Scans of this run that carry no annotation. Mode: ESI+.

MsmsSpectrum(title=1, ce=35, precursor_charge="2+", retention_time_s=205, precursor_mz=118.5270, productMz=[58.066, 59.050, 60.045, 72.045, 72.081, 73.048, 74.097, 100.040, 100.112, 101.116, 112.967, 130.977, 153.993], intensity=[28, 5, 100, 5, 17, 3, 6, 4, 49, 4, 11, 3, 4])

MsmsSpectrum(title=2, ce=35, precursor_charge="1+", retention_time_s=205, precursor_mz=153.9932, productMz=[57.071, 71.941, 89.002, 89.951, 90.001, 91.864, 99.006, 101.011, 112.018, 112.967, 113.017, 113.108, 114.092, 117.960, 118.960, 119.957, 120.965, 122.022, 130.977, 135.970, 142.973, 147.050, 153.993], intensity=[4, 20, 4, 3, 8, 3, 5, 4, 18, 26, 38, 100, 3, 12, 3, 13, 4, 4, 4, 4, 4, 4, 10])

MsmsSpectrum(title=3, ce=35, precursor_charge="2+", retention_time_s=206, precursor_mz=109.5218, productMz=[53.178, 53.925, 54.951, 54.964, 59.971, 61.506, 62.124, 62.146, 64.009, 65.316, 65.836, 75.559, 81.050, 87.663, 99.245, 99.499, 131.088, 131.307, 141.294, 152.401, 159.293, 159.831, 177.559, 183.093, 185.149, 206.658, 207.141], intensity=[33, 41, 39, 36, 41, 36, 44, 46, 39, 38, 39, 43, 53, 100, 41, 46, 56, 45, 45, 51, 45, 49, 45, 41, 45, 53, 44])

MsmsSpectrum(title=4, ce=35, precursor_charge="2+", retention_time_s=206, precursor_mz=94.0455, productMz=[53.094, 54.895, 54.965, 55.514, 61.888, 62.041, 62.665, 71.030, 72.462, 86.194, 87.660, 91.862, 110.118, 130.134, 145.234, 158.762, 158.842], intensity=[40, 49, 46, 41, 40, 48, 46, 47, 44, 59, 100, 56, 50, 62, 52, 55, 53])

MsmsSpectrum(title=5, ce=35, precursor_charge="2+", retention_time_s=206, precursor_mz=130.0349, productMz=[71.941, 74.998, 77.501, 86.506, 87.008, 89.009, 95.511, 98.014, 98.516, 109.522, 112.967, 153.993], intensity=[6, 5, 14, 100, 4, 9, 15, 75, 4, 30, 96, 14])

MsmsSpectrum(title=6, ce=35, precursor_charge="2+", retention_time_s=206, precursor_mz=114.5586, productMz=[62.024, 71.030, 71.530, 73.532, 74.061, 74.097, 80.035, 82.014, 82.538, 83.038, 91.543, 92.053, 94.045, 94.546, 100.025, 103.561, 114.559, 123.040], intensity=[8, 100, 8, 8, 11, 16, 27, 5, 84, 6, 9, 3, 42, 4, 9, 3, 3, 5])

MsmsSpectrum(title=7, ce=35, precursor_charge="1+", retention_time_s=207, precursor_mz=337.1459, productMz=[59.061, 219.057, 279.093], intensity=[100, 4, 19])

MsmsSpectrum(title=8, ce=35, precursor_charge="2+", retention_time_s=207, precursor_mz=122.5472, productMz=[56.966, 58.505, 67.511, 70.013, 79.018, 80.035, 81.521, 87.652, 87.654, 88.024, 90.526, 91.028, 91.863, 97.992, 99.532, 100.024, 100.033, 100.041, 102.034, 104.071, 111.039], intensity=[100, 3, 5, 13, 53, 3, 8, 4, 4, 34, 27, 3, 5, 6, 14, 4, 5, 4, 12, 5, 12])

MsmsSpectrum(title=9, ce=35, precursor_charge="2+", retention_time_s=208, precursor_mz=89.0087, productMz=[52.230, 54.163, 55.487, 59.739, 64.988, 69.726, 70.431, 72.045, 72.082, 72.927, 91.862, 92.868, 110.969, 116.957, 148.734, 155.587, 156.662, 158.803, 158.809, 165.886, 167.075], intensity=[16, 16, 16, 18, 17, 17, 20, 100, 31, 15, 26, 18, 20, 20, 16, 18, 19, 22, 17, 19, 20])

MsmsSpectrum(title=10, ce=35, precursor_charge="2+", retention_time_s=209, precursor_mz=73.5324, productMz=[56.050], intensity=[100])

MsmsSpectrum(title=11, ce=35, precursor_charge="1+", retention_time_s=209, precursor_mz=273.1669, productMz=[273.136, 273.142, 273.167, 273.198], intensity=[1, 1, 100, 1])

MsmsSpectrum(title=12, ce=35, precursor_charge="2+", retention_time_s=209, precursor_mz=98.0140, productMz=[50.045, 56.050, 57.045, 57.547, 62.104, 63.100, 69.173, 70.066, 86.499, 87.658, 87.660, 91.862, 94.056, 95.831, 106.397, 115.772, 130.974, 131.239, 158.916, 161.024, 169.901, 180.918, 192.998, 196.436], intensity=[4, 9, 100, 5, 5, 5, 5, 8, 5, 8, 11, 9, 5, 5, 5, 4, 5, 5, 5, 5, 5, 4, 6, 7])

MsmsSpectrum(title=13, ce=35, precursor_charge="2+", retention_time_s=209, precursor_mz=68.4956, productMz=[55.027, 59.701, 66.893, 72.827, 80.734, 87.653, 87.657, 87.660, 93.210, 101.144, 122.568], intensity=[53, 54, 48, 51, 58, 62, 100, 66, 52, 55, 55])

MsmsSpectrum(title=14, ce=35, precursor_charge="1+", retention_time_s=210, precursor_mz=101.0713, productMz=[60.045], intensity=[100])

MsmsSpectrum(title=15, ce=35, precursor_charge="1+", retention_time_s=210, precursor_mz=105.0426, productMz=[64.016, 91.862], intensity=[100, 6])

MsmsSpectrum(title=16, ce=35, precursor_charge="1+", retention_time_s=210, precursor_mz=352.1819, productMz=[74.097, 219.057, 279.093], intensity=[100, 6, 31])

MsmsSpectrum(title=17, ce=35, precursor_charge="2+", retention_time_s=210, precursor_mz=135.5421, productMz=[62.024, 71.030, 71.530, 72.028, 73.532, 82.537, 83.038, 83.536, 94.045, 94.546, 95.044, 100.025, 103.561, 114.558], intensity=[9, 62, 9, 12, 15, 95, 13, 19, 100, 17, 20, 3, 4, 5])

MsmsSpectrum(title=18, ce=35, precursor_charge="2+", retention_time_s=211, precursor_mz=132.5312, productMz=[72.081, 88.504, 89.003, 98.008, 100.011, 100.510, 109.516, 111.519, 112.018, 117.960, 140.975, 158.986], intensity=[100, 6, 5, 4, 8, 14, 3, 4, 10, 8, 3, 3])

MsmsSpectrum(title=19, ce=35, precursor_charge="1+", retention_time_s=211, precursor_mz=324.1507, productMz=[201.046, 207.962, 219.057, 230.978, 233.978, 249.972, 259.957, 277.968, 279.093, 282.973, 300.984], intensity=[6, 11, 26, 4, 4, 4, 5, 13, 100, 5, 7])

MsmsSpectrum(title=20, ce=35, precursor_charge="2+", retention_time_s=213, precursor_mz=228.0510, productMz=[57.071, 69.070, 76.933, 81.070, 83.086, 95.086, 100.957, 109.101, 112.967, 116.952, 117.960, 118.967, 119.975, 134.962, 135.970, 141.983, 142.991, 145.954, 146.030, 149.987, 150.957, 157.978, 158.986, 163.965, 164.021, 169.046, 175.148, 186.981, 187.037, 187.056, 193.159, 201.046, 205.035, 216.543, 219.057, 228.051], intensity=[14, 9, 14, 10, 10, 27, 18, 17, 28, 84, 49, 63, 11, 37, 12, 37, 24, 22, 34, 50, 13, 16, 23, 99, 14, 15, 18, 100, 12, 12, 10, 12, 31, 31, 64, 20])

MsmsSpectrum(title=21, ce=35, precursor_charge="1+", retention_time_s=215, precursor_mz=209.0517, productMz=[84.960, 103.983, 121.994, 125.986, 126.999, 140.004, 145.009, 163.020, 168.025, 186.036, 187.056, 209.052], intensity=[19, 7, 22, 5, 8, 8, 100, 54, 77, 29, 3, 19])

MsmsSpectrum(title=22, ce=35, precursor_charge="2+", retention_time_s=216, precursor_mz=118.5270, productMz=[58.066, 60.045, 72.081, 74.097, 100.112, 112.967, 153.993], intensity=[26, 100, 19, 7, 42, 9, 4])

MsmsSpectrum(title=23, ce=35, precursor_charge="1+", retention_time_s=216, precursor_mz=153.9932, productMz=[57.071, 71.061, 71.941, 89.951, 90.001, 98.008, 99.006, 101.012, 112.018, 112.967, 113.017, 113.108, 117.960, 119.957, 130.977, 137.967, 140.975, 141.983, 142.973, 143.981, 147.050, 153.993], intensity=[6, 3, 22, 4, 13, 4, 5, 4, 25, 23, 30, 100, 8, 13, 5, 5, 4, 3, 8, 4, 5, 11])

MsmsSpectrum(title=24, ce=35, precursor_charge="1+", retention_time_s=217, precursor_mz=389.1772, productMz=[89.060, 111.092], intensity=[4, 100])

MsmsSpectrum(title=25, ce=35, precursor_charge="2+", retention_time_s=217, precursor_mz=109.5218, productMz=[53.895, 54.748, 54.960, 57.081, 57.600, 61.902, 62.049, 69.045, 70.462, 70.669, 71.941, 72.380, 81.154, 86.506, 87.656, 87.658, 98.014, 107.705, 112.967, 123.127, 130.869, 130.977, 153.993, 158.732, 164.696], intensity=[11, 12, 15, 13, 12, 15, 17, 16, 17, 13, 25, 14, 14, 36, 35, 18, 24, 15, 100, 14, 14, 18, 15, 15, 17])

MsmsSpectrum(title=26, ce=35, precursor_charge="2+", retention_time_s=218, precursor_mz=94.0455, productMz=[51.328, 51.440, 57.562, 63.571, 64.048, 64.545, 67.468, 70.688, 81.150, 87.653, 87.657, 87.660, 88.181, 91.863, 96.418, 97.013, 112.614, 119.811, 121.675, 131.278, 132.858, 142.963, 148.447, 158.812, 160.428, 161.314, 173.037, 173.223], intensity=[57, 54, 52, 64, 56, 54, 61, 60, 73, 77, 100, 99, 70, 69, 73, 60, 60, 56, 62, 68, 61, 64, 68, 66, 71, 66, 64, 63])

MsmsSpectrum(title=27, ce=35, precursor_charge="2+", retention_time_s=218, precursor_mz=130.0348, productMz=[71.941, 74.998, 77.501, 86.506, 87.008, 89.009, 95.511, 98.014, 98.516, 109.522, 110.023, 112.967, 153.993], intensity=[6, 4, 12, 100, 4, 12, 13, 80, 5, 37, 3, 91, 18])

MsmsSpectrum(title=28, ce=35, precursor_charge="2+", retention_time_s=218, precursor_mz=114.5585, productMz=[62.025, 71.030, 71.530, 71.532, 73.532, 74.061, 74.097, 80.035, 80.535, 82.014, 82.538, 83.038, 91.543, 92.053, 94.045, 94.546, 100.025, 123.040], intensity=[8, 100, 9, 3, 7, 28, 27, 21, 4, 4, 88, 9, 11, 4, 44, 4, 9, 5])

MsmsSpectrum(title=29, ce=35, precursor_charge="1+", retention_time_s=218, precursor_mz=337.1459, productMz=[59.061, 219.057, 279.093], intensity=[100, 4, 19])

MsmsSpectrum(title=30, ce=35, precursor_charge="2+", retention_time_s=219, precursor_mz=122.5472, productMz=[56.966, 58.505, 67.510, 70.013, 79.018, 79.520, 80.035, 80.948, 81.521, 87.658, 88.024, 90.526, 91.861, 91.864, 97.991, 99.531, 102.034, 104.071, 111.039, 122.547], intensity=[100, 6, 9, 13, 80, 4, 6, 4, 6, 7, 48, 35, 3, 3, 4, 27, 16, 3, 10, 5])

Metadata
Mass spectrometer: Thermo Q Exactive Orbitrap
Run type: blank
Dataset: Metabolomic analysis of Axon Regeneration in Xenopus laevis Retina
Repository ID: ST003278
